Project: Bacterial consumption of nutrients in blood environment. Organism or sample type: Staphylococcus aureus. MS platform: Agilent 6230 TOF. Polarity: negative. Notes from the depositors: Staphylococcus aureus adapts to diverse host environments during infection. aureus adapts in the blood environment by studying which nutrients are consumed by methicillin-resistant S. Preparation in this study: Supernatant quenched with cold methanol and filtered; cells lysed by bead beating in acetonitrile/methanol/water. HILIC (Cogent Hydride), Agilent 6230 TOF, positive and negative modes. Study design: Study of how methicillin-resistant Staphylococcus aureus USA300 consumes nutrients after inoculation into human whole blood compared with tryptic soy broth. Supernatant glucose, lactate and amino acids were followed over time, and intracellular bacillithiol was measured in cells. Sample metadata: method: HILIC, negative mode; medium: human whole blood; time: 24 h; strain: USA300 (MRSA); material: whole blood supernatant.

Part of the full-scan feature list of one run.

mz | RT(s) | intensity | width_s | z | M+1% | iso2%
506.862 | 1069 | 8.9e3 | 9 | - | - | -
464.849 | 1070 | 6.5e3 | 9 | - | - | -
209.954 | 1071 | 1.8e4 | 10 | - | - | -
308.924 | 1071 | 8.3e3 | 58 | - | - | -
536.844 | 1071 | 6.0e3 | 29 | - | - | -
468.867 | 1072 | 6.7e3 | 102 | - | - | -
268.973 | 1073 | 6.1e3 | 33 | - | - | -
1038.006 | 1074 | 8.0e3 | 16 | - | - | -
358.914 | 1074 | 7.2e3 | 7 | - | - | -
289.940 | 1075 | 9.2e3 | 108 | - | - | -
466.869 | 1075 | 7.9e3 | 54 | - | - | -
582.835 | 1075 | 7.0e3 | 8 | - | - | -
443.898 | 1076 | 6.2e3 | 42 | - | - | -
196.942 | 1077 | 1.5e4 | 31 | - | - | -
299.934 | 1077 | 6.8e3 | 56 | - | - | -
450.857 | 1078 | 5.9e3 | 21 | - | - | -
175.967 | 1078 | 5.9e3 | 14 | - | - | -
195.936 | 1079 | 8.4e3 | 19 | - | - | -
484.874 | 1080 | 8.0e3 | 20 | - | - | -
155.005 | 1081 | 2.5e4 | 32 | - | - | -
360.892 | 1081 | 8.7e3 | 43 | - | - | -
486.869 | 1082 | 8.9e3 | 114 | - | - | -
116.953 | 1082 | 7.4e3 | 13 | - | - | -
268.902 | 1083 | 6.3e3 | 7 | - | - | -
514.847 | 1083 | 6.1e3 | 47 | - | - | -
498.836 | 1083 | 6.1e3 | 13 | - | - | -
454.866 | 1084 | 8.9e3 | 23 | 1 | 42 | -
1038.013 | 1084 | 8.2e3 | 11 | - | - | -
90.142 | 1085 | 1.4e4 | 14 | - | - | -
168.981 | 1085 | 9.4e3 | 80 | - | - | -
436.876 | 1085 | 8.0e3 | 58 | - | - | -
548.844 | 1085 | 6.7e3 | 7 | - | - | -
444.890 | 1086 | 8.3e3 | 14 | - | - | -
500.851 | 1086 | 5.9e3 | 8 | - | - | -
420.858 | 1087 | 6.1e3 | 13 | - | - | -
446.868 | 1088 | 8.0e3 | 7 | - | - | -
354.913 | 1088 | 8.0e3 | 11 | - | - | -
175.965 | 1088 | 7.6e3 | 65 | - | - | -
452.857 | 1089 | 8.4e3 | 65 | - | - | -
222.952 | 1089 | 6.0e3 | 9 | - | - | -
209.933 | 1090 | 2.1e4 | 29 | - | - | -
456.887 | 1090 | 9.1e3 | 71 | - | - | -
506.863 | 1091 | 9.6e3 | 5 | - | - | -
473.892 | 1091 | 7.5e3 | 72 | - | - | -
209.969 | 1092 | 1.9e4 | 29 | - | - | -
211.953 | 1092 | 1.0e4 | 20 | - | - | -
212.957 | 1093 | 1.3e4 | 37 | - | - | -
111.870 | 1093 | 1.2e4 | 19 | - | - | -
276.923 | 1093 | 8.9e3 | 107 | - | - | -
524.826 | 1094 | 7.4e3 | 48 | - | - | -
299.932 | 1097 | 6.3e3 | 21 | - | - | -
281.941 | 1098 | 1.4e4 | 69 | - | - | -
1038.004 | 1098 | 9.0e3 | 40 | - | - | -
335.929 | 1099 | 8.7e3 | 65 | - | - | -
530.833 | 1099 | 7.2e3 | 14 | - | - | -
217.018 | 1099 | 7.1e3 | 46 | - | - | -
375.912 | 1099 | 6.0e3 | 210 | - | - | -
454.858 | 1100 | 8.1e3 | 5 | - | - | -
250.960 | 1101 | 9.3e3 | 47 | - | - | -
190.931 | 1101 | 7.1e3 | 9 | - | - | -
398.905 | 1102 | 7.6e3 | 58 | - | - | -
116.956 | 1103 | 8.1e3 | 60 | - | - | -
91.548 | 1103 | 6.9e3 | 5 | - | - | -
374.908 | 1104 | 9.0e3 | 159 | - | - | -
206.964 | 1104 | 6.2e3 | 7 | - | - | -
222.950 | 1104 | 6.1e3 | 7 | - | - | -
486.865 | 1105 | 8.7e3 | 21 | - | - | -
424.885 | 1105 | 6.9e3 | 17 | - | - | -
143.984 | 1105 | 6.4e3 | 84 | - | - | -
312.905 | 1106 | 1.0e4 | 134 | - | - | -
422.857 | 1106 | 9.0e3 | 82 | - | - | -
284.943 | 1106 | 8.5e3 | 8 | - | - | -
294.901 | 1107 | 9.9e3 | 42 | - | - | -
407.901 | 1107 | 6.7e3 | 286 | - | - | -
336.920 | 1108 | 7.0e3 | 7 | - | - | -
175.965 | 1108 | 6.3e3 | 5 | - | - | -
90.138 | 1109 | 1.4e4 | 8 | - | - | -
212.954 | 1109 | 1.3e4 | 14 | - | - | -
290.932 | 1109 | 1.0e4 | 35 | - | - | -
460.867 | 1109 | 6.9e3 | 39 | - | - | -
360.893 | 1110 | 8.5e3 | 37 | - | - | -
528.839 | 1110 | 5.9e3 | 12 | - | - | -
464.846 | 1111 | 6.8e3 | 223 | - | - | -
538.825 | 1111 | 6.4e3 | 48 | - | - | -
376.909 | 1112 | 1.4e4 | 234 | - | - | -
470.873 | 1112 | 1.0e4 | 171 | - | - | -
456.884 | 1112 | 8.6e3 | 10 | - | - | -
534.861 | 1112 | 8.0e3 | 17 | - | - | -
446.872 | 1112 | 7.6e3 | 30 | - | - | -
306.924 | 1112 | 7.5e3 | 33 | - | - | -
644.837 | 1112 | 6.1e3 | 17 | - | - | -
568.842 | 1112 | 5.9e3 | 19 | - | - | -
290.936 | 1114 | 1.2e4 | 9 | - | - | -
568.853 | 1114 | 6.3e3 | 6 | - | - | -
368.900 | 1115 | 1.3e4 | 107 | - | - | -
318.931 | 1115 | 1.0e4 | 6 | - | - | -
436.876 | 1115 | 7.7e3 | 45 | - | - | -
460.861 | 1115 | 6.8e3 | 8 | - | - | -
206.960 | 1116 | 7.7e3 | 29 | - | - | -
532.834 | 1116 | 7.6e3 | 57 | - | - | -
582.842 | 1116 | 7.2e3 | 11 | - | - | -
534.856 | 1117 | 7.5e3 | 32 | - | - | -
508.855 | 1117 | 6.1e3 | 11 | - | - | -
116.952 | 1118 | 7.1e3 | 8 | - | - | -
198.964 | 1118 | 7.1e3 | 40 | - | - | -
344.914 | 1118 | 6.7e3 | 66 | - | - | -
190.936 | 1118 | 6.3e3 | 15 | - | - | -
155.005 | 1120 | 2.6e4 | 35 | - | - | -
195.939 | 1120 | 8.9e3 | 62 | - | - | -
505.875 | 1120 | 7.0e3 | 14 | - | - | -
484.872 | 1121 | 7.6e3 | 102 | - | - | -
628.831 | 1121 | 6.0e3 | 24 | - | - | -
505.883 | 1123 | 7.1e3 | 5 | - | - | -
190.933 | 1124 | 7.2e3 | 7 | - | - | -
568.849 | 1124 | 6.4e3 | 19 | - | - | -
212.958 | 1125 | 1.3e4 | 14 | - | - | -
294.902 | 1125 | 1.0e4 | 29 | - | - | -
374.907 | 1125 | 8.4e3 | 11 | - | - | -
338.901 | 1125 | 7.4e3 | 78 | - | - | -
222.949 | 1125 | 6.6e3 | 9 | - | - | -
424.883 | 1125 | 6.6e3 | 15 | 1 | 41 | -
434.870 | 1125 | 6.3e3 | 103 | - | - | -
466.874 | 1126 | 7.5e3 | 25 | - | - | -
281.943 | 1128 | 1.1e4 | 12 | - | - | -
506.864 | 1128 | 9.6e3 | 11 | - | - | -
308.922 | 1128 | 9.3e3 | 10 | - | - | -
544.831 | 1128 | 6.2e3 | 14 | - | - | -
456.887 | 1129 | 1.0e4 | 64 | - | - | -
352.919 | 1129 | 9.8e3 | 7 | - | - | -
548.845 | 1129 | 6.5e3 | 8 | - | - | -
111.867 | 1130 | 1.2e4 | 8 | - | - | -
354.920 | 1130 | 9.4e3 | 75 | - | - | -
299.935 | 1130 | 7.0e3 | 39 | - | - | -
338.902 | 1130 | 6.6e3 | 23 | - | - | -
336.920 | 1131 | 7.8e3 | 31 | - | - | -
116.953 | 1132 | 7.1e3 | 16 | - | - | -
209.969 | 1133 | 1.8e4 | 30 | - | - | -
252.930 | 1133 | 6.1e3 | 11 | - | - | -
211.953 | 1134 | 1.0e4 | 13 | - | - | -
352.914 | 1135 | 8.4e3 | 10 | - | - | -
500.856 | 1135 | 6.8e3 | 12 | - | - | -
358.909 | 1136 | 8.2e3 | 55 | - | - | -
544.833 | 1136 | 7.0e3 | 93 | - | - | -
111.868 | 1137 | 1.1e4 | 14 | - | - | -
444.887 | 1137 | 8.6e3 | 17 | - | - | -
217.019 | 1139 | 6.9e3 | 27 | - | - | -
198.962 | 1139 | 6.6e3 | 15 | - | - | -
209.933 | 1142 | 2.0e4 | 30 | - | - | -
424.885 | 1142 | 7.6e3 | 8 | - | - | -
500.849 | 1142 | 6.4e3 | 15 | - | - | -
532.835 | 1143 | 8.7e3 | 128 | - | - | -
424.889 | 1143 | 7.5e3 | 83 | - | - | -
552.851 | 1143 | 6.4e3 | 6 | - | - | -
290.935 | 1144 | 1.0e4 | 16 | - | - | -
528.840 | 1144 | 6.3e3 | 9 | - | - | -
548.837 | 1144 | 6.2e3 | 69 | - | - | -
128.970 | 1145 | 1.2e4 | 8 | - | - | -
90.134 | 1146 | 1.3e4 | 9 | - | - | -
252.928 | 1146 | 7.5e3 | 10 | - | - | -
234.919 | 1149 | 1.1e4 | 18 | - | - | -
289.941 | 1150 | 9.6e3 | 35 | - | - | -
250.961 | 1150 | 8.9e3 | 29 | - | - | -
128.973 | 1151 | 1.5e4 | 20 | - | - | -
258.923 | 1152 | 9.3e3 | 8 | - | - | -
446.871 | 1152 | 8.7e3 | 22 | - | - | -
582.848 | 1152 | 8.1e3 | 70 | - | - | -
116.956 | 1152 | 7.9e3 | 36 | - | - | -
358.909 | 1152 | 7.8e3 | 7 | - | - | -
360.982 | 1152 | 6.3e3 | 36 | - | - | -
145.048 | 1152 | 6.1e3 | 226 | - | - | -
656.881 | 1153 | 7.6e3 | 78 | - | - | -
508.852 | 1153 | 6.1e3 | 9 | - | - | -
195.937 | 1155 | 9.5e3 | 25 | - | - | -
284.943 | 1155 | 8.7e3 | 7 | - | - | -
354.924 | 1156 | 9.9e3 | 17 | - | - | -
466.871 | 1156 | 7.6e3 | 62 | - | - | -
524.827 | 1156 | 7.1e3 | 47 | - | - | -
252.923 | 1158 | 7.4e3 | 9 | - | - | -
268.906 | 1158 | 6.5e3 | 8 | - | - | -
175.967 | 1158 | 6.4e3 | 23 | - | - | -
336.919 | 1159 | 6.7e3 | 17 | - | - | -
568.846 | 1159 | 6.0e3 | 14 | - | - | -
505.882 | 1160 | 7.8e3 | 45 | - | - | -
464.847 | 1160 | 6.9e3 | 13 | - | - | -
516.834 | 1160 | 6.0e3 | 68 | - | - | -
289.935 | 1161 | 9.6e3 | 11 | - | - | -
236.949 | 1161 | 8.5e3 | 47 | - | - | -
198.964 | 1161 | 7.4e3 | 77 | - | - | -
656.873 | 1161 | 7.4e3 | 4 | - | - | -
155.007 | 1162 | 2.3e4 | 23 | - | - | -
432.870 | 1162 | 9.2e3 | 262 | - | - | -
209.933 | 1164 | 2.2e4 | 94 | - | - | -
424.883 | 1164 | 7.4e3 | 7 | - | - | -
444.882 | 1165 | 9.0e3 | 78 | - | - | -
452.858 | 1165 | 8.1e3 | 232 | - | - | -
398.904 | 1165 | 8.0e3 | 48 | - | - | -
211.957 | 1166 | 1.2e4 | 9 | - | - | -
1037.999 | 1167 | 8.3e3 | 16 | - | - | -
171.064 | 1167 | 7.5e3 | 360 | - | - | -
552.855 | 1167 | 6.7e3 | 47 | - | - | -
322.918 | 1168 | 6.0e3 | 25 | - | - | -
290.932 | 1169 | 1.1e4 | 37 | - | - | -
360.892 | 1169 | 8.2e3 | 38 | - | - | -
500.854 | 1169 | 8.1e3 | 84 | - | - | -
212.958 | 1170 | 1.3e4 | 7 | - | - | -
258.920 | 1170 | 9.1e3 | 38 | - | - | -
567.859 | 1170 | 6.7e3 | 30 | - | - | -
200.936 | 1171 | 6.0e3 | 24 | - | - | -
128.974 | 1172 | 1.5e4 | 57 | - | - | -
289.940 | 1172 | 8.8e3 | 12 | - | - | -
436.879 | 1172 | 7.8e3 | 30 | - | - | -
534.863 | 1172 | 7.8e3 | 18 | - | - | -
236.944 | 1172 | 7.4e3 | 15 | - | - | -
311.906 | 1172 | 6.1e3 | 76 | - | - | -
306.926 | 1173 | 8.1e3 | 165 | - | - | -
116.950 | 1173 | 6.6e3 | 5 | - | - | -
420.857 | 1173 | 6.6e3 | 36 | - | - | -
440.876 | 1174 | 9.8e3 | 148 | - | - | -
222.953 | 1174 | 6.7e3 | 24 | - | - | -
233.924 | 1174 | 6.1e3 | 32 | - | - | -
196.941 | 1175 | 1.4e4 | 8 | - | - | -
438.880 | 1175 | 1.2e4 | 200 | - | - | -
414.889 | 1175 | 9.5e3 | 253 | - | - | -
524.824 | 1175 | 7.1e3 | 27 | - | - | -
274.947 | 1176 | 1.8e4 | 249 | - | - | -
240.931 | 1176 | 1.4e4 | 165 | - | - | -
211.950 | 1176 | 1.0e4 | 13 | - | - | -
352.917 | 1176 | 9.9e3 | 66 | - | - | -
195.935 | 1176 | 8.6e3 | 9 | - | - | -
322.922 | 1176 | 6.7e3 | 14 | - | - | -
391.905 | 1176 | 6.3e3 | 221 | - | - | -
237.950 | 1176 | 6.2e3 | 79 | - | - | -
468.869 | 1176 | 6.1e3 | 25 | - | - | -
474.885 | 1177 | 1.1e4 | 241 | - | - | -
354.921 | 1177 | 9.6e3 | 37 | - | - | -
336.923 | 1177 | 7.8e3 | 23 | - | - | -
206.961 | 1177 | 7.2e3 | 33 | - | - | -
116.956 | 1178 | 7.3e3 | 8 | - | - | -
90.138 | 1179 | 1.5e4 | 6 | - | - | -
582.845 | 1179 | 8.6e3 | 21 | - | - | -
460.861 | 1179 | 7.0e3 | 62 | - | - | -
200.939 | 1179 | 6.7e3 | 19 | - | - | -
590.802 | 1179 | 6.6e3 | 213 | - | - | -
344.987 | 1179 | 6.1e3 | 28 | - | - | -
628.835 | 1179 | 6.0e3 | 24 | - | - | -
155.008 | 1180 | 2.4e4 | 7 | - | - | -
456.891 | 1180 | 9.5e3 | 16 | - | - | -
468.864 | 1182 | 6.2e3 | 25 | - | - | -
195.939 | 1184 | 9.3e3 | 18 | - | - | -
290.934 | 1185 | 1.1e4 | 6 | - | - | -
358.908 | 1185 | 7.9e3 | 38 | - | - | -
440.872 | 1185 | 7.3e3 | 7 | - | - | -
116.953 | 1186 | 8.0e3 | 9 | - | - | -
454.865 | 1187 | 9.3e3 | 112 | - | - | -
155.005 | 1189 | 2.6e4 | 29 | - | - | -
212.953 | 1189 | 1.4e4 | 20 | - | - | -
446.873 | 1189 | 7.6e3 | 58 | - | - | -
534.852 | 1189 | 7.4e3 | 6 | - | - | -
391.906 | 1189 | 5.9e3 | 41 | - | - | -
656.869 | 1190 | 6.2e3 | 8 | - | - | -
257.945 | 1190 | 5.9e3 | 7 | - | - | -
396.913 | 1191 | 1.2e4 | 193 | - | - | -
656.881 | 1191 | 7.5e3 | 81 | - | - | -
514.844 | 1191 | 6.2e3 | 49 | - | - | -
393.900 | 1191 | 5.9e3 | 102 | - | - | -
318.933 | 1192 | 1.2e4 | 115 | - | - | -
338.901 | 1192 | 6.9e3 | 46 | - | - | -
473.893 | 1193 | 9.0e3 | 161 | - | - | -
1038.016 | 1193 | 8.5e3 | 5 | - | - | -
250.960 | 1194 | 9.8e3 | 67 | - | - | -
434.868 | 1195 | 6.4e3 | 41 | - | - | -
211.958 | 1196 | 1.1e4 | 7 | - | - | -
116.956 | 1196 | 8.4e3 | 50 | - | - | -
568.852 | 1196 | 6.1e3 | 38 | - | - | -
368.900 | 1197 | 1.4e4 | 212 | - | - | -
274.947 | 1198 | 1.9e4 | 64 | - | - | -
522.829 | 1198 | 9.3e3 | 74 | - | - | -
205.962 | 1198 | 7.8e3 | 29 | - | - | -
284.947 | 1199 | 8.1e3 | 20 | - | - | -
252.929 | 1199 | 7.6e3 | 10 | - | - | -
344.915 | 1199 | 6.2e3 | 30 | - | - | -
548.838 | 1200 | 6.1e3 | 8 | - | - | -
236.946 | 1201 | 7.7e3 | 13 | - | - | -
299.934 | 1201 | 7.7e3 | 99 | - | - | -
252.925 | 1201 | 6.2e3 | 11 | - | - | -
422.858 | 1202 | 7.7e3 | 54 | - | - | -
322.920 | 1202 | 6.9e3 | 38 | - | - | -
436.878 | 1203 | 8.7e3 | 61 | - | - | -
268.901 | 1203 | 6.2e3 | 10 | - | - | -
195.936 | 1204 | 9.5e3 | 14 | - | - | -
582.846 | 1204 | 8.3e3 | 7 | - | - | -
358.907 | 1205 | 6.7e3 | 11 | - | - | -
514.847 | 1205 | 6.0e3 | 15 | - | - | -
234.919 | 1206 | 9.8e3 | 104 | - | - | -
258.921 | 1206 | 9.2e3 | 26 | - | - | -
360.894 | 1206 | 7.7e3 | 37 | - | - | -
398.904 | 1206 | 7.6e3 | 37 | - | - | -
217.019 | 1206 | 7.3e3 | 62 | - | - | -
424.889 | 1206 | 7.0e3 | 19 | - | - | -
222.948 | 1206 | 6.6e3 | 13 | - | - | -
448.866 | 1206 | 6.0e3 | 12 | - | - | -
175.964 | 1207 | 6.9e3 | 18 | - | - | -
552.852 | 1207 | 6.6e3 | 25 | - | - | -
212.954 | 1208 | 1.3e4 | 11 | - | - | -
257.946 | 1208 | 6.6e3 | 9 | - | - | -
528.834 | 1210 | 6.1e3 | 76 | - | - | -
284.943 | 1212 | 8.9e3 | 12 | - | - | -
354.917 | 1213 | 9.5e3 | 28 | - | - | -
338.898 | 1214 | 6.2e3 | 13 | - | - | -
155.008 | 1215 | 2.4e4 | 10 | - | - | -
380.892 | 1216 | 6.4e3 | 9 | - | - | -
644.825 | 1216 | 6.2e3 | 11 | - | - | -
268.972 | 1216 | 6.2e3 | 10 | - | - | -
111.869 | 1217 | 1.2e4 | 7 | - | - | -
1038.007 | 1217 | 8.8e3 | 8 | - | - | -
466.870 | 1217 | 7.5e3 | 19 | - | - | -
360.888 | 1218 | 7.8e3 | 13 | - | - | -
567.865 | 1218 | 5.9e3 | 10 | - | - | -
312.906 | 1219 | 8.9e3 | 12 | - | - | -
276.923 | 1220 | 9.9e3 | 124 | - | - | -
252.929 | 1221 | 7.6e3 | 19 | - | - | -
506.869 | 1222 | 1.1e4 | 173 | - | - | -
338.898 | 1222 | 6.9e3 | 13 | - | - | -
211.957 | 1223 | 1.2e4 | 24 | - | - | -
290.933 | 1223 | 1.1e4 | 60 | - | - | -
290.999 | 1223 | 9.4e3 | 64 | - | - | -
444.891 | 1223 | 9.2e3 | 9 | - | - | -
258.919 | 1224 | 8.7e3 | 9 | - | - | -
344.911 | 1224 | 6.1e3 | 35 | - | - | -
222.949 | 1224 | 6.1e3 | 5 | - | - | -
344.989 | 1224 | 6.1e3 | 25 | - | - | -
284.948 | 1225 | 8.5e3 | 14 | - | - | -
424.890 | 1225 | 6.9e3 | 17 | - | - | -
175.967 | 1225 | 6.1e3 | 21 | - | - | -
311.906 | 1225 | 6.0e3 | 27 | - | - | -
206.959 | 1226 | 7.8e3 | 55 | - | - | -
590.802 | 1226 | 5.9e3 | 32 | - | - | -
155.005 | 1227 | 2.3e4 | 22 | - | - | -
276.927 | 1227 | 7.3e3 | 22 | - | - | -
128.972 | 1228 | 1.3e4 | 11 | - | - | -
198.965 | 1228 | 8.1e3 | 18 | - | - | -
484.873 | 1228 | 7.6e3 | 49 | - | - | -
456.888 | 1229 | 1.1e4 | 130 | - | - | -
236.949 | 1229 | 7.9e3 | 23 | - | - | -
422.854 | 1229 | 7.6e3 | 8 | - | - | -
628.836 | 1229 | 6.3e3 | 50 | - | - | -
454.867 | 1230 | 8.4e3 | 21 | - | - | -
400.892 | 1231 | 6.1e3 | 32 | - | - | -
237.950 | 1231 | 5.9e3 | 61 | - | - | -
168.981 | 1232 | 9.8e3 | 99 | - | - | -
122.975 | 1232 | 7.1e3 | 392 | - | - | -
200.937 | 1232 | 6.3e3 | 23 | - | - | -
111.870 | 1234 | 1.2e4 | 10 | - | - | -
198.963 | 1234 | 6.5e3 | 19 | - | - | -
336.915 | 1235 | 6.9e3 | 10 | - | - | -
534.864 | 1236 | 9.3e3 | 14 | - | - | -
284.943 | 1236 | 8.8e3 | 18 | - | - | -
312.903 | 1236 | 8.1e3 | 10 | - | - | -
436.874 | 1236 | 7.8e3 | 27 | - | - | -
289.935 | 1237 | 9.3e3 | 39 | - | - | -
206.962 | 1237 | 6.2e3 | 11 | - | - | -
409.897 | 1238 | 6.0e3 | 162 | - | - | -
209.969 | 1239 | 2.0e4 | 94 | - | - | -
252.928 | 1239 | 7.5e3 | 8 | - | - | -
424.885 | 1239 | 7.1e3 | 38 | - | - | -
398.903 | 1240 | 7.6e3 | 37 | - | - | -
322.920 | 1240 | 6.8e3 | 15 | - | - | -
644.837 | 1240 | 6.1e3 | 19 | - | - | -
133.953 | 1240 | 5.9e3 | 222 | - | - | -
205.961 | 1241 | 7.5e3 | 55 | - | - | -
420.858 | 1241 | 6.9e3 | 17 | - | - | -
190.935 | 1241 | 6.0e3 | 12 | - | - | -
250.961 | 1242 | 8.8e3 | 63 | - | - | -
470.870 | 1243 | 9.0e3 | 8 | - | - | -
466.871 | 1243 | 7.5e3 | 43 | - | - | -
175.964 | 1243 | 6.2e3 | 4 | - | - | -
246.942 | 1244 | 6.4e3 | 77 | - | - | -
111.865 | 1245 | 1.2e4 | 11 | - | - | -
352.918 | 1245 | 1.1e4 | 60 | - | - | -
486.869 | 1245 | 9.9e3 | 200 | - | - | -
568.849 | 1245 | 6.0e3 | 26 | - | - | -
90.136 | 1246 | 1.4e4 | 7 | - | - | -
312.906 | 1246 | 1.0e4 | 157 | - | - | -
258.923 | 1247 | 8.8e3 | 31 | - | - | -
116.953 | 1247 | 8.2e3 | 31 | - | - | -
358.907 | 1247 | 7.7e3 | 51 | - | - | -
322.917 | 1247 | 6.3e3 | 8 | - | - | -
528.841 | 1247 | 6.0e3 | 7 | - | - | -
212.958 | 1248 | 1.4e4 | 9 | - | - | -
160.973 | 1248 | 1.1e4 | 360 | - | - | -
454.864 | 1248 | 9.0e3 | 26 | - | - | -
548.833 | 1248 | 6.3e3 | 24 | - | - | -
222.953 | 1248 | 6.3e3 | 10 | - | - | -
209.969 | 1249 | 1.9e4 | 22 | - | - | -
500.850 | 1249 | 6.9e3 | 24 | - | - | -
311.906 | 1250 | 6.4e3 | 39 | - | - | -
1021.644 | 1251 | 1.2e4 | 6 | - | - | -
335.929 | 1251 | 9.9e3 | 74 | - | - | -
290.998 | 1251 | 7.8e3 | 16 | - | - | -
322.922 | 1251 | 7.4e3 | 78 | - | - | -
